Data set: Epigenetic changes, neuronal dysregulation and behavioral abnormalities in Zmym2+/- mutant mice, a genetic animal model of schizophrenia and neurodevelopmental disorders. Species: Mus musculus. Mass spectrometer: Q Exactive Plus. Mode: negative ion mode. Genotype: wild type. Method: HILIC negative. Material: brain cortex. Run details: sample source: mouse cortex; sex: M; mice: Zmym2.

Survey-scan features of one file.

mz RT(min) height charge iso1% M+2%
123.992 0.36 1.8e6 - - -
76.970 0.37 5.8e6 - - -
94.981 0.37 1.6e6 - - -
108.996 0.38 4.2e6 - - -
90.986 0.38 2.7e6 1 1 3
123.991 0.38 1.9e6 - - -
124.999 0.38 2.1e6 1 5 1
139.015 0.38 9.0e6 - - -
76.970 0.39 5.0e6 - - -
154.948 0.42 7.2e6 1 0 -
76.970 0.43 4.3e6 - - -
123.991 0.43 2.1e6 - - -
154.948 0.45 7.7e6 - - -
76.970 0.45 4.1e6 - - -
90.986 0.45 2.1e6 - - -
146.966 0.46 1.8e6 - - -
123.992 0.47 2.0e6 1 5 -
124.999 0.48 2.1e6 - - -
76.970 0.51 3.9e6 - - -
90.986 0.55 1.6e6 - - -
76.970 0.57 3.6e6 - - -
123.991 0.58 2.1e6 - - -
76.970 0.64 2.7e6 - - -
76.970 0.67 3.2e6 - - -
124.999 0.67 2.1e6 - - -
123.991 0.67 2.0e6 - - -
146.966 0.73 1.7e6 - - -
76.970 0.73 2.8e6 - - -
123.991 0.73 2.0e6 - - -
76.970 0.75 2.5e6 - - -
76.970 0.75 3.1e6 - - -
123.991 0.76 2.0e6 - - -
76.970 0.77 2.8e6 - - -
139.015 0.80 9.1e6 - - -
154.948 0.80 8.5e6 - - -
186.974 0.80 5.6e6 - - -
76.970 0.80 3.1e6 - - -
124.999 0.80 2.2e6 - - -
172.958 0.81 6.0e6 - - -
200.989 0.81 1.7e6 1 3 -
76.970 0.88 2.8e6 - - -
124.999 0.90 2.2e6 - - -
168.963 0.91 4.3e6 - - -
76.970 0.93 3.1e6 - - -
108.996 0.93 2.2e6 - - -
154.948 0.95 7.9e6 - - -
124.999 0.95 2.1e6 - - -
123.991 0.97 2.0e6 - - -
76.970 0.99 2.5e6 - - -
123.991 1.00 1.9e6 - - -
108.996 1.02 2.0e6 - - -
154.948 1.04 6.6e6 - - -
76.970 1.07 2.2e6 - - -
124.999 1.09 2.0e6 - - -
123.992 1.10 2.0e6 - - -
207.070 1.10 6.7e6 - - -
76.970 1.10 1.7e6 - - -
175.043 1.12 2.0e7 1 6 -
123.992 1.14 2.2e6 - - -
76.970 1.19 1.7e6 - - -
124.999 1.19 2.1e6 - - -
145.014 1.20 2.6e6 - - -
145.014 1.25 2.7e6 - - -
124.999 1.25 2.0e6 - - -
123.992 1.26 2.0e6 - - -
124.999 1.30 2.0e6 - - -
145.014 1.30 3.5e6 1 6 -
124.999 1.32 2.1e6 - - -
124.999 1.34 2.1e6 - - -
123.992 1.34 2.1e6 1 5 -
145.014 1.35 3.5e6 - - -
129.061 1.35 2.7e7 1 5 -
241.083 1.35 1.5e6 1 11 -
123.992 1.38 2.0e6 - - -
129.020 1.39 2.2e6 1 6 -
124.999 1.39 2.1e6 - - -
123.991 1.41 1.8e6 - - -
129.019 1.43 2.4e6 - - -
123.991 1.44 1.9e6 - - -
124.999 1.45 2.1e6 - - -
111.020 1.45 2.4e7 - - -
124.999 1.46 2.0e6 - - -
111.020 1.49 3.1e7 - - -
124.999 1.50 2.0e6 - - -
123.991 1.50 1.8e6 - - -
123.991 1.52 1.8e6 - - -
124.999 1.54 2.1e6 - - -
123.991 1.55 1.9e6 - - -
111.020 1.55 5.0e7 1 4 -
151.061 1.59 1.6e6 1 6 -
123.991 1.61 1.9e6 - - -
154.948 1.62 3.5e6 - - -
151.061 1.62 2.2e6 - - -
89.024 1.63 1.6e6 - - -
154.948 1.64 3.5e6 - - -
151.061 1.64 2.8e6 - - -
123.991 1.64 1.8e6 - - -
110.025 1.66 4.9e6 - - -
151.061 1.66 3.0e6 - - -
154.948 1.66 3.5e6 - - -
124.999 1.66 2.1e6 - - -
89.024 1.66 1.6e6 - - -
76.970 1.66 1.6e6 - - -
152.035 1.71 2.9e6 - - -
123.991 1.72 1.9e6 - - -
151.061 1.73 4.6e6 1 7 -
154.948 1.73 3.3e6 - - -
222.099 1.73 1.8e6 - - -
151.061 1.75 4.8e6 - - -
140.035 1.76 2.8e6 - - -
124.999 1.76 2.1e6 - - -
123.991 1.77 1.9e6 - - -
201.060 1.78 1.8e6 - - -
244.066 1.78 1.0e7 1 13 -
151.061 1.78 4.9e6 - - -
306.058 1.79 1.8e6 - - -
140.035 1.79 3.1e6 - - -
124.999 1.80 2.0e6 1 6 -
243.062 1.80 1.1e8 - - -
200.057 1.80 2.0e7 - - -
110.025 1.80 1.5e7 - - -
152.035 1.80 5.6e6 - - -
279.039 1.80 4.1e6 1 12 32
153.031 1.80 3.5e6 1 8 -
140.035 1.80 3.5e6 - - -
123.991 1.80 1.7e6 - - -
82.030 1.80 1.5e6 - - -
111.020 1.82 7.3e6 - - -
151.061 1.82 4.8e6 - - -
554.348 1.87 2.8e6 - - -
123.991 1.88 1.9e6 - - -
76.970 1.91 1.6e6 - - -
76.970 1.93 1.7e6 - - -
76.970 1.94 2.0e6 - - -
123.991 1.97 2.0e6 - - -
76.970 1.99 1.6e6 - - -
76.970 2.00 1.7e6 - - -
124.999 2.01 2.3e6 - - -
123.991 2.01 2.2e6 - - -
123.991 2.05 2.3e6 - - -
124.999 2.07 2.4e6 - - -
76.970 2.07 1.7e6 - - -
181.072 2.07 2.4e7 1 6 1
89.024 2.09 1.5e6 - - -
124.999 2.11 2.4e6 - - -
101.024 2.11 1.9e6 - - -
89.024 2.12 1.5e6 - - -
124.999 2.14 2.4e6 - - -
123.991 2.14 2.2e6 - - -
89.024 2.15 1.6e6 - - -
89.024 2.17 1.6e6 - - -
124.999 2.19 2.4e6 - - -
89.024 2.19 1.6e6 - - -
242.079 2.20 4.4e6 1 11 -
123.992 2.20 2.4e6 - - -
123.991 2.22 2.2e6 - - -
124.999 2.24 2.5e6 - - -
89.024 2.25 1.7e6 - - -
134.047 2.26 6.8e6 1 5 -
123.992 2.30 2.4e6 - - -
76.970 2.30 1.7e6 - - -
76.970 2.33 1.6e6 - - -
124.999 2.33 2.5e6 - - -
139.015 2.36 1.1e7 - - -
123.992 2.36 2.5e6 - - -
243.062 2.37 2.5e6 - - -
124.999 2.37 2.8e6 - - -
124.999 2.41 2.5e6 - - -
130.087 2.50 2.3e6 - - -
123.992 2.50 2.1e6 - - -
124.999 2.51 2.4e6 - - -
123.992 2.53 2.3e6 - - -
154.948 2.56 1.1e7 1 0 -
172.958 2.56 9.2e6 - - -
186.974 2.56 5.0e6 - - -
168.963 2.56 3.2e6 - - -
124.999 2.62 2.2e6 - - -
88.040 2.65 4.5e6 - - -
87.009 2.65 3.5e6 - - -
125.024 2.66 1.7e6 - - -
130.087 2.68 8.7e7 1 6 -
146.082 2.68 2.5e6 - - -
88.040 2.68 9.1e6 - - -
124.999 2.68 2.1e6 - - -
117.019 2.68 2.0e6 - - -
146.082 2.69 3.0e6 1 7 -
159.030 2.69 1.6e6 - - -
179.056 2.72 2.0e8 1 6 1
161.046 2.72 2.4e7 1 7 1
88.040 2.72 2.2e7 - - -
125.024 2.72 3.1e6 - - -
141.019 2.72 2.3e6 1 8 -
99.009 2.72 1.9e6 - - -
87.009 2.72 7.4e6 1 4 -
117.019 2.72 3.0e6 1 5 -
159.030 2.73 1.7e6 - - -
99.009 2.73 1.9e6 1 6 -
239.077 2.74 1.0e7 - - -
124.999 2.74 2.2e6 - - -
123.991 2.74 2.1e6 - - -
125.024 2.75 3.0e6 - - -
283.114 2.75 9.0e6 1 8 -
367.106 2.75 2.0e6 - - -
99.009 2.75 1.7e6 - - -
88.040 2.75 4.7e7 - - -
123.991 2.76 2.0e6 - - -
130.062 2.77 2.5e7 - - -
87.009 2.77 6.2e6 - - -
88.040 2.78 5.6e7 1 3 -
175.043 2.79 9.5e6 - - -
112.052 2.81 3.0e6 - - -
123.991 2.81 2.1e6 - - -
161.046 2.81 1.3e7 - - -
89.044 2.81 2.1e6 - - -
524.278 2.82 1.1e7 1 31 5
500.279 2.82 5.1e6 1 28 4
480.310 2.82 2.7e6 1 26 -
478.294 2.82 2.8e6 1 26 -
265.148 2.84 2.8e7 1 13 4
116.072 2.84 4.8e6 - - -
112.052 2.84 3.6e6 - - -
123.991 2.84 2.3e6 - - -
452.279 2.84 2.2e6 1 29 4
88.040 2.85 7.7e7 1 3 -
112.052 2.86 4.0e6 1 4 -
116.072 2.87 1.3e7 - - -
123.991 2.87 2.5e6 - - -
89.044 2.87 2.4e6 1 14 -
89.044 2.89 1.9e6 - - -
124.999 2.92 2.8e6 - - -
116.072 2.94 3.0e7 1 6 -
175.043 2.96 1.3e7 - - -
281.143 2.96 2.0e6 1 13 2
154.948 2.97 7.7e6 - - -
124.999 2.99 2.9e6 - - -
124.999 3.01 2.9e6 - - -
154.948 3.02 8.6e6 - - -
172.958 3.02 8.2e6 - - -
186.974 3.02 3.2e6 - - -
168.963 3.02 2.0e6 - - -
123.991 3.04 3.4e6 1 5 -
182.021 3.04 2.3e7 1 6 -
139.015 3.04 1.6e7 1 5 -
97.988 3.04 1.6e6 - - -
155.010 3.04 1.7e6 1 6 -
124.999 3.05 2.7e6 - - -
483.117 3.07 8.8e6 - - -
482.120 3.07 2.3e6 - - -
239.129 3.07 1.9e6 1 18 -
282.085 3.09 7.8e6 - - -
195.139 3.09 2.3e6 - - -
283.244 3.10 6.0e6 1 24 -
114.056 3.10 5.8e6 - - -
484.120 3.10 1.8e6 - - -
331.265 3.10 1.6e7 1 24 3
327.233 3.11 1.7e8 1 23 3
329.249 3.11 4.9e6 1 26 -
309.280 3.11 1.1e7 1 22 2
128.035 3.12 1.7e6 - - -
135.031 3.12 3.4e7 - - -
385.237 3.12 2.3e6 1 27 -
303.233 3.13 5.6e8 1 22 2
114.056 3.13 8.4e6 1 7 -
307.264 3.13 5.4e6 1 20 -
259.243 3.13 2.1e6 1 21 -
302.721 3.13 1.9e6 1 22 -
305.249 3.13 1.6e7 1 24 -
423.096 3.14 5.6e6 1 16 -
283.264 3.14 1.5e8 1 20 2
114.056 3.14 9.2e6 1 7 -
301.218 3.14 3.1e6 1 25 97
92.025 3.15 3.9e6 - - -
281.249 3.16 2.7e8 1 19 -
269.249 3.16 2.3e6 1 21 -
279.233 3.17 3.5e7 1 19 -
267.233 3.18 1.6e6 - - -
148.044 3.18 5.0e6 - - -
124.999 3.18 2.3e6 - - -
277.218 3.18 1.9e6 - - -
255.233 3.19 2.7e8 1 17 1
135.031 3.19 2.0e8 - - -
253.218 3.19 2.1e7 1 18 8
136.028 3.19 3.1e6 1 8 -
124.999 3.19 2.3e6 - - -
136.035 3.21 1.2e7 - - -
92.025 3.21 1.2e7 1 5 -
293.052 3.21 4.3e6 - - -
210.008 3.21 3.2e6 - - -
123.991 3.21 2.4e6 - - -
164.072 3.23 2.5e7 1 10 -
248.973 3.23 1.1e7 1 3 -
147.045 3.23 4.7e6 1 10 -
319.228 3.23 1.6e6 1 22 -
227.202 3.25 5.2e6 1 14 -
154.948 3.26 8.2e6 - - -
124.999 3.26 2.7e6 - - -
123.991 3.26 2.4e6 - - -
293.176 3.27 2.3e6 1 17 -
173.093 3.27 1.8e6 1 8 -
172.958 3.29 8.7e6 - - -
88.040 3.29 4.1e6 - - -
186.974 3.30 3.0e6 - - -
168.963 3.30 1.7e6 - - -
154.948 3.30 9.1e6 - - -
199.171 3.31 1.6e6 1 12 -
395.101 3.32 2.1e6 1 16 -
88.040 3.34 1.6e7 - - -
130.051 3.34 1.7e6 1 6 -
88.040 3.35 2.1e7 - - -
88.040 3.37 2.4e7 1 4 -
469.101 3.38 4.5e6 1 17 -
271.062 3.38 3.7e6 1 12 2
557.138 3.38 1.8e6 1 23 5
267.074 3.39 1.1e8 1 11 1
123.991 3.41 2.0e6 - - -
166.018 3.44 4.9e6 1 6 4
203.083 3.45 4.1e6 1 12 -
146.966 3.49 2.1e6 - - -
103.004 3.49 2.1e6 - - -
123.992 3.51 1.6e6 - - -
75.009 3.52 1.9e6 1 3 -
103.004 3.53 2.8e6 - - -
117.056 3.55 3.6e6 1 6 -
124.999 3.55 1.8e6 - - -
178.018 3.56 3.1e6 1 5 5
124.007 3.58 4.2e7 - - -
139.985 3.58 1.8e6 - - -
103.040 3.59 2.4e6 - - -
124.007 3.60 1.1e8 - - -
126.003 3.60 4.8e6 - - -
145.062 3.60 3.3e6 - - -
103.040 3.60 2.7e6 1 5 -
124.007 3.62 1.8e8 - - -
126.003 3.62 8.4e6 - - -
145.062 3.62 6.7e6 - - -
118.051 3.62 3.4e6 - - -
124.991 3.62 1.9e7 1 2 1
126.003 3.63 1.4e7 - - -
124.007 3.64 3.1e8 - - -
118.051 3.64 4.4e6 - - -
127.051 3.64 3.3e6 - - -
128.035 3.64 1.5e6 - - -
74.025 3.65 1.9e6 - - -
145.062 3.66 3.7e7 - - -
126.003 3.66 2.1e7 1 3 -
128.035 3.66 3.8e6 - - -
79.957 3.67 2.3e7 - - -
249.022 3.67 7.6e6 - - -
125.004 3.67 1.7e6 1 9 -
124.007 3.68 5.3e8 1 0 1
125.011 3.68 1.2e7 - - -
125.007 3.68 4.0e6 1 4 14
499.052 3.68 1.6e6 1 14 -
71.014 3.68 2.9e6 1 6 -
79.957 3.69 2.1e7 - - -
127.051 3.69 1.8e7 - - -
89.024 3.69 3.4e6 - - -
145.062 3.69 7.8e7 - - -
128.035 3.69 8.1e6 - - -
175.043 3.70 2.6e6 - - -
89.024 3.71 1.2e7 - - -
125.036 3.72 1.9e6 - - -
145.062 3.73 1.2e8 1 6 -
127.051 3.73 2.8e7 - - -
128.035 3.73 1.2e7 - - -
109.041 3.73 4.7e6 - - -
101.072 3.73 2.5e6 - - -
89.024 3.74 4.3e7 - - -
180.067 3.74 7.6e6 1 10 -
125.036 3.74 1.8e6 - - -
271.004 3.75 3.2e6 1 4 9
89.024 3.76 8.5e7 - - -
232.925 3.78 7.5e6 - - -
89.024 3.78 1.4e8 - - -
208.935 3.78 2.5e6 - - -
89.024 3.80 2.0e8 - - -
322.115 3.80 5.9e6 1 14 2
221.013 3.81 2.3e7 - - -
298.990 3.81 3.2e6 1 9 7
89.024 3.83 3.0e8 - - -
102.056 3.83 1.1e7 1 4 1
91.029 3.83 2.0e6 - - -
92.928 3.83 1.5e6 - - -
186.046 3.83 5.7e6 1 8 29
87.009 3.83 2.9e6 - - -
71.014 3.83 1.6e6 - - -
89.024 3.84 3.2e8 1 0 1
187.042 3.84 2.4e7 1 7 1
90.028 3.84 1.1e7 - - -
129.039 3.84 2.1e6 - - -
335.080 3.84 1.0e7 1 11 3
334.083 3.84 2.6e6 - - -
89.024 3.85 2.4e8 1 0 1
468.327 3.85 4.1e7 1 29 5
467.321 3.87 1.9e6 - - -
74.025 3.87 2.8e6 - - -
218.104 3.87 6.1e7 1 10 -
88.040 3.87 5.7e6 - - -
146.082 3.87 3.5e6 1 6 -
189.041 3.87 3.0e6 1 8 -
